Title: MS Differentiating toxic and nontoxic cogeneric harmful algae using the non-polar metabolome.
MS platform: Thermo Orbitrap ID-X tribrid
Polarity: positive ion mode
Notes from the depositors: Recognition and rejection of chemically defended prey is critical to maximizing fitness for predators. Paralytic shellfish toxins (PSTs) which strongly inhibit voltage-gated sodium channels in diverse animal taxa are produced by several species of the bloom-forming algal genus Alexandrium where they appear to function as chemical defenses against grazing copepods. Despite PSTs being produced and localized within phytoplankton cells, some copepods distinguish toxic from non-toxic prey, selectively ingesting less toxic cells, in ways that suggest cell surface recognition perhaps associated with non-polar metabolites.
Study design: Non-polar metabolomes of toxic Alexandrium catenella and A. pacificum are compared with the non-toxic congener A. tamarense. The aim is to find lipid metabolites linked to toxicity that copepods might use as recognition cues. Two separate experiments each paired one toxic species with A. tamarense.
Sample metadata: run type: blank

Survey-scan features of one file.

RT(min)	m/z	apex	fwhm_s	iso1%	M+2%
2.75	1471.198	1.6e5	2	-	-
2.75	707.597	1.5e5	4	49	-
2.75	425.410	1.3e5	4	-	-
2.75	441.338	1.3e5	2	-	-
2.75	972.719	1.2e5	3	38	-
2.75	1126.885	1.2e5	3	-	-
2.75	1112.889	9.9e4	6	-	-
2.75	770.535	9.5e4	3	-	-
2.75	397.271	9.3e4	3	-	-
2.75	1216.897	9.1e4	4	103	-
2.75	791.547	9.0e4	2	-	-
2.75	1466.243	8.1e4	4	-	-
2.75	844.741	7.9e4	4	-	-
2.75	358.308	7.8e4	3	-	-
2.75	1516.159	6.0e4	2	-	-
2.75	596.525	5.6e4	6	-	-
2.76	1472.195	3.5e5	4	79	44
2.76	763.566	3.4e5	4	54	-
2.76	1494.177	3.1e5	4	87	65
2.76	173.448	2.4e5	5	-	-
2.76	441.355	2.4e5	3	-	-
2.76	685.486	2.0e5	2	-	-
2.76	1105.900	1.8e5	4	-	-
2.76	437.193	1.7e5	6	37	-
2.76	785.548	1.7e5	4	50	-
2.76	736.447	1.6e5	4	39	-
2.76	241.180	1.3e5	4	-	-
2.76	296.258	1.2e5	4	-	-
2.76	762.570	1.2e5	4	-	-
2.76	352.321	1.2e5	7	-	-
2.76	785.599	1.2e5	3	-	-
2.76	451.339	1.0e5	2	-	-
2.76	434.384	9.7e4	7	-	-
2.76	1131.897	9.3e4	4	-	-
2.76	440.342	8.7e4	4	-	-
2.76	266.173	8.5e4	8	-	-
2.76	320.256	8.4e4	8	-	-
2.76	817.276	8.1e4	4	-	-
2.76	432.238	7.9e4	4	-	-
2.76	429.276	7.8e4	4	-	-
2.76	581.424	7.6e4	3	-	-
2.76	1362.939	7.4e4	3	-	-
2.76	523.472	7.3e4	4	-	-
2.76	419.373	7.0e4	3	-	-
2.76	852.641	6.5e4	4	-	-
2.76	837.561	6.5e4	4	-	-
2.76	575.465	6.4e4	5	-	-
2.76	174.128	4.9e4	5	-	-
2.77	1127.882	4.5e5	4	93	35
2.77	787.682	3.8e5	4	-	-
2.77	571.418	3.0e5	3	33	-
2.77	430.370	2.9e5	5	29	-
2.77	812.715	2.8e5	5	58	-
2.77	404.373	1.6e5	4	34	-
2.77	476.395	1.6e5	3	-	-
2.77	439.339	1.4e5	3	-	-
2.77	376.319	1.0e5	5	-	-
2.77	817.945	8.4e4	4	-	-
2.77	665.348	7.4e4	5	-	-
2.77	802.694	7.4e4	2	-	-
2.77	905.548	6.8e4	4	-	-
2.78	769.671	4.9e5	5	-	-
2.78	497.486	2.7e5	3	37	-
2.78	817.611	2.5e5	2	-	-
2.78	992.745	2.4e5	3	58	-
2.78	830.725	2.0e5	6	42	-
2.78	594.494	1.9e5	3	-	-
2.78	582.420	1.8e5	6	39	-
2.78	564.410	1.5e5	4	-	-
2.78	449.285	1.1e5	4	-	-
2.78	758.650	9.1e4	4	-	-
2.78	568.530	8.9e4	6	-	-
2.78	826.730	8.8e4	5	-	-
2.78	447.439	8.3e4	3	-	-
2.78	511.360	7.4e4	4	-	-
2.78	354.337	7.2e4	7	-	-
2.78	383.331	6.9e4	14	-	-
2.78	1246.419	6.7e4	6	-	-
2.79	355.368	4.8e5	4	20	-
2.79	948.719	3.5e5	3	44	-
2.79	431.384	2.7e5	7	-	-
2.79	569.365	1.9e5	4	-	-
2.79	574.438	1.8e5	3	40	-
2.79	395.304	1.8e5	3	-	-
2.79	446.436	1.7e5	3	-	-
2.79	545.454	1.3e5	6	-	-
2.79	587.376	1.3e5	3	-	-
2.79	505.390	1.3e5	3	-	-
2.79	811.718	1.2e5	5	-	-
2.79	413.410	1.2e5	3	-	-
2.79	527.904	1.2e5	3	-	-
2.79	646.509	1.1e5	2	-	-
2.79	518.376	1.1e5	2	-	-
2.79	473.318	1.1e5	3	-	-
2.79	462.415	1.1e5	2	-	-
2.79	401.356	8.9e4	6	44	-
2.79	609.455	7.7e4	2	-	-
2.79	592.441	7.6e4	2	-	-
2.79	431.392	7.3e4	8	-	-
2.79	570.509	6.5e4	6	-	-
2.79	171.149	6.3e4	3	-	-
2.79	551.551	5.3e4	5	-	-
2.79	778.604	5.2e4	3	-	-
2.79	836.623	4.9e4	3	206	-
2.80	560.423	2.7e5	4	42	-
2.80	928.693	2.7e5	3	48	-
2.80	444.405	2.0e5	4	34	-
2.80	392.373	1.7e5	3	-	-
2.80	610.452	1.7e5	3	-	-
2.80	435.392	1.3e5	3	-	-
2.80	375.347	1.1e5	2	-	-
2.80	429.405	7.7e4	4	-	-
2.80	565.567	5.5e4	5	-	-
2.80	326.342	5.3e4	2	-	-
2.81	522.436	4.3e5	3	33	-
2.81	483.376	1.5e5	2	-	-
2.81	397.329	1.0e5	3	-	-
2.81	173.449	9.1e4	5	-	-
2.81	420.405	8.7e4	3	37	-
2.81	534.418	8.5e4	3	-	-
2.81	312.326	6.5e4	6	-	-
2.82	904.693	3.0e5	4	41	-
2.82	383.204	1.8e5	19	-	-
2.82	742.604	1.6e5	3	-	-
2.82	527.392	1.3e5	4	-	-
2.82	395.304	1.1e5	4	-	-
2.82	435.322	9.7e4	9	-	-
2.82	459.416	8.9e4	13	42	-
2.82	471.452	8.4e4	9	-	-
2.82	716.567	5.7e4	6	-	-
2.82	418.389	5.3e4	4	-	-
2.82	446.420	5.1e4	2	-	-
2.83	934.640	5.8e4	3	87	-
2.83	483.366	3.0e5	3	26	-
2.83	478.410	1.5e5	4	32	-
2.84	674.540	1.1e5	3	48	-
2.84	506.441	9.3e4	4	34	-
2.84	205.086	6.6e4	6	-	-
2.84	641.460	5.7e4	4	57	-
2.85	860.667	2.5e5	4	54	18
2.85	550.468	2.0e5	5	28	-
2.85	425.447	2.0e5	4	30	-
2.85	592.566	7.3e4	3	-	-
2.85	910.683	5.7e4	5	-	-
2.85	487.447	5.2e4	10	36	-
2.85	525.518	4.9e4	6	-	-
2.86	670.468	2.2e5	3	39	-
2.86	546.407	7.8e4	8	44	-
2.86	439.462	7.1e4	3	40	-
2.87	816.641	3.2e5	4	49	15
2.87	642.437	2.8e5	3	38	11
2.87	712.515	2.2e5	3	50	-
2.87	726.531	8.8e4	3	57	-
2.87	866.657	5.7e4	5	49	-
2.87	427.462	5.6e4	4	-	-
2.88	593.555	2.0e5	3	44	-
2.88	698.578	1.8e5	3	40	-
2.88	439.339	1.2e5	4	-	-
2.88	434.384	7.4e4	3	26	-
2.88	672.541	4.9e4	8	58	-
2.89	497.486	1.1e5	5	-	-
2.89	827.760	5.8e4	4	-	-
2.90	772.615	3.2e5	3	46	12
2.90	754.604	8.4e4	3	58	-
2.90	620.510	8.1e4	6	41	-
2.90	217.105	5.2e4	6	-	-
2.91	804.264	3.4e5	3	59	38
2.91	803.243	3.3e5	3	55	44
2.91	592.478	3.2e5	4	39	-
2.91	597.434	1.7e5	4	37	-
2.91	781.188	1.0e5	3	55	31
2.92	511.502	1.1e5	3	24	-
2.92	451.462	9.9e4	3	44	-
2.92	225.209	8.1e4	12	-	-
2.92	453.442	6.6e4	4	-	-
2.92	395.313	5.6e4	4	-	-
2.92	465.478	5.5e4	3	-	-
2.92	450.337	5.0e4	4	42	-
2.93	628.515	5.3e4	6	-	-
2.94	728.589	3.7e5	3	38	8
2.95	805.860	8.0e4	3	-	-
2.95	669.518	5.4e4	4	-	-
2.96	824.866	3.3e5	5	47	-
2.96	506.441	1.6e5	4	-	-
2.96	173.448	1.3e5	4	-	-
2.96	437.435	1.1e5	3	-	-
2.96	647.536	8.6e4	4	-	-
2.96	511.397	6.9e4	6	-	-
2.96	534.473	6.3e4	4	-	-
2.96	754.703	6.3e4	6	72	-
2.96	428.432	6.2e4	3	-	-
2.96	486.499	5.0e4	7	-	-
2.96	654.552	2.7e5	3	35	-
2.96	484.520	1.7e5	7	38	-
2.96	762.678	1.6e5	4	-	-
2.96	710.578	1.5e5	3	49	-
2.96	838.881	8.7e4	3	-	-
2.96	1151.023	8.2e4	3	-	-
2.96	552.197	7.9e4	3	116	-
2.96	356.909	7.9e4	12	-	-
